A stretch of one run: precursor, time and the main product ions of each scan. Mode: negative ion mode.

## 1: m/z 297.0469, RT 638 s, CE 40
strong (>30%): 149.0084 264.9847 297.0484
medium (5-30%): 92.9275 102.9570 132.9805 152.1082 160.9761 198.7934 216.1975 216.2363 216.2731 221.7554 228.9915 230.1524 237.0839 248.9974 256.9846 276.9938 281.0182

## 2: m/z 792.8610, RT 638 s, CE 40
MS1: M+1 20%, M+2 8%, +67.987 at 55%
strong (>30%): 168.9465 245.9333 307.2082 342.2669

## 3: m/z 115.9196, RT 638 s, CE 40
strong (>30%): 115.9197
medium (5-30%): 63.0092 66.8842 99.9253

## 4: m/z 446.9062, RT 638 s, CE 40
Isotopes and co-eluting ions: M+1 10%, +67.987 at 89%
strong (>30%): 146.9603 174.9556 242.9433
medium (5-30%): 301.0013 310.9347
weak (<5%): 174.9300

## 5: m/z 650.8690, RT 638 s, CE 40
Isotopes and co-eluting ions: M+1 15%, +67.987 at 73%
strong (>30%): 215.0847
medium (5-30%): 300.9874 622.1138 632.0845

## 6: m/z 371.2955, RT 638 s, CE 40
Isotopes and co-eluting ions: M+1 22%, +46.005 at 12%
strong (>30%): 371.2957
medium (5-30%): 216.8554
weak (<5%): 50.9157 81.0339 112.9857 122.0374 128.9354 135.0461 223.0298 272.7426 300.9821

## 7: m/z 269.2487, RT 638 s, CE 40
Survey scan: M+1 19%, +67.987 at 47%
strong (>30%): 269.2485
medium (5-30%): 215.9464 215.9730 228.9920 248.9999
weak (<5%): 132.9795 145.8642 154.9932 166.0735 182.9883

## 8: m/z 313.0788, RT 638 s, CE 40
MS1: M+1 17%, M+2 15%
strong (>30%): 91.0208 214.1757
medium (5-30%): 74.9896 93.0007 214.1502 264.9897 300.9840
weak (<5%): 146.9629

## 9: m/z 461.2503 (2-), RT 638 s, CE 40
strong (>30%): 152.9949 279.2328 300.9812 443.3524
medium (5-30%): 78.9587 83.4375 85.9871 91.6553 123.0449 126.2471 129.8613 133.8052 144.5524 279.9272 283.3662 345.3144 415.3263 537.0498 711.1682

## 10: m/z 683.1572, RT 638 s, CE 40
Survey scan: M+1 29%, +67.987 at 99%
strong (>30%): 221.7483 221.7698 300.9820
medium (5-30%): 111.9333 153.0256 155.8341 170.0129 239.8967 311.1074

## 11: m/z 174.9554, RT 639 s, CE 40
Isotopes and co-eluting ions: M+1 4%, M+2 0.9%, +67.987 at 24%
strong (>30%): 146.9604
medium (5-30%): 118.9652 160.9762 174.9555

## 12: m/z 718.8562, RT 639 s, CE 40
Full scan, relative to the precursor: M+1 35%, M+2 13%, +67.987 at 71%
strong (>30%): 300.9792 711.6928
medium (5-30%): 156.8991 312.7576 405.0702 501.0140

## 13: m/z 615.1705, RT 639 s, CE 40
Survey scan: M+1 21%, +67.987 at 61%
strong (>30%): 214.2083
medium (5-30%): 213.1273 214.1823 275.9230 300.9659 301.0087 349.7718 377.9210 411.2174 475.4089 584.4382

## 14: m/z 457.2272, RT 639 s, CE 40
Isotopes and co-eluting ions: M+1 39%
strong (>30%): 115.9197
medium (5-30%): 100.9325 116.9291 172.9562 189.1308 214.1573 214.2030 300.9987
weak (<5%): 51.0566 245.8758 308.2680 383.1928

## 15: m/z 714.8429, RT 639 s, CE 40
strong (>30%): 152.9951 255.2330
medium (5-30%): 78.9579
weak (<5%): 96.9686 458.2680

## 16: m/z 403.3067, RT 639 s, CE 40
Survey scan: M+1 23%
strong (>30%): 115.9198 130.9432 198.9344 300.9691 301.0130
medium (5-30%): 58.9383 62.0207 100.9329 168.8189 254.0925 294.2375 346.1310 375.1391

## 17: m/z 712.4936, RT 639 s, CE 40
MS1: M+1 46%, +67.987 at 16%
strong (>30%): 78.9579 152.9951 255.2330 712.4923
medium (5-30%): 57.0313 277.2202 279.2367 300.9969
weak (<5%): 54.0727

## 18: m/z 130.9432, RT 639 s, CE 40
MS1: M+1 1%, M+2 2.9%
strong (>30%): 59.7205 62.3799 68.1429 79.0807 86.6641 127.5765

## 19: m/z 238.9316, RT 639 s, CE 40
strong (>30%): 102.9557 223.0282
medium (5-30%): 91.0210
weak (<5%): 74.9896 223.0047

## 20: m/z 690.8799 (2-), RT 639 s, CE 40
strong (>30%): 300.9841 710.5664
medium (5-30%): 108.3762 112.9840 121.5029 153.6172 169.2752 255.2314 304.1316 383.9652 930.2240

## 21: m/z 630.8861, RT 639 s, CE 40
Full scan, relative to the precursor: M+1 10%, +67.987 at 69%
strong (>30%): 300.9669 301.0089
medium (5-30%): 66.9879 73.0420 189.1057 249.1552 418.9251

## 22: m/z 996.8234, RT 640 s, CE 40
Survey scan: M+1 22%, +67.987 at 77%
strong (>30%): 300.9960 710.8012
medium (5-30%): 131.0538 183.0057 617.2908 710.6731 788.9389

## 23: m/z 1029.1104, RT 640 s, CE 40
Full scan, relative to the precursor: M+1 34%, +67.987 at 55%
strong (>30%): 300.9962 710.0818
medium (5-30%): 159.1884 279.0401 311.0475 446.3258 452.8615 709.9591 841.0358

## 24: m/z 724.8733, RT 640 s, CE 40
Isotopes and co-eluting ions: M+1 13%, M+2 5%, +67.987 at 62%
strong (>30%): 83.8698 112.9859 139.1767 169.9215 336.3100

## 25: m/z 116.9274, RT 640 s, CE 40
strong (>30%): 116.9288
medium (5-30%): 99.9254 102.8591

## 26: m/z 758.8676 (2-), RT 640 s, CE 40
strong (>30%): 214.8173
medium (5-30%): 300.9994 923.8969

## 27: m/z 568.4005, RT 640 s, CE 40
strong (>30%): 283.2643 301.0018 508.3416 568.4030
medium (5-30%): 78.9585 159.9797 168.0431 193.0014 224.0720 301.2217 365.4263
weak (<5%): 69.9608 215.0090 401.8042

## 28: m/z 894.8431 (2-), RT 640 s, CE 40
strong (>30%): 134.9611 221.7405 221.7615 300.9705 301.0194 467.0285 834.2510 913.6923

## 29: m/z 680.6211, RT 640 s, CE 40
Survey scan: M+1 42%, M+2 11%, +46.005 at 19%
strong (>30%): 216.9561 680.6205
medium (5-30%): 180.2031 216.9310 253.2202 300.9998 335.3354 337.3116 337.3529 381.3432

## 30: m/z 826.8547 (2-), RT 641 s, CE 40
strong (>30%): 215.1799 215.2067 279.2324 766.5368
medium (5-30%): 134.1681 152.5647 285.4394 300.9716 301.0117 478.5391 611.7734 1037.2635

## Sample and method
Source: Triticum aestivum
Acquired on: Thermo Q Exactive HF-X Orbitrap
Preparation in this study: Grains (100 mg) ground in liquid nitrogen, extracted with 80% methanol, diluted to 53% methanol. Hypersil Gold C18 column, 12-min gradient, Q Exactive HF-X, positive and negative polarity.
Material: grain
Strain: Zhoumai 22
Method: negative polarity, C18
Extract: 80% methanol
Run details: chromatography: Reversed phase; Thermo Hypersil GOLD C18 (100 x 2.1mm, 1.9um)
Dataset: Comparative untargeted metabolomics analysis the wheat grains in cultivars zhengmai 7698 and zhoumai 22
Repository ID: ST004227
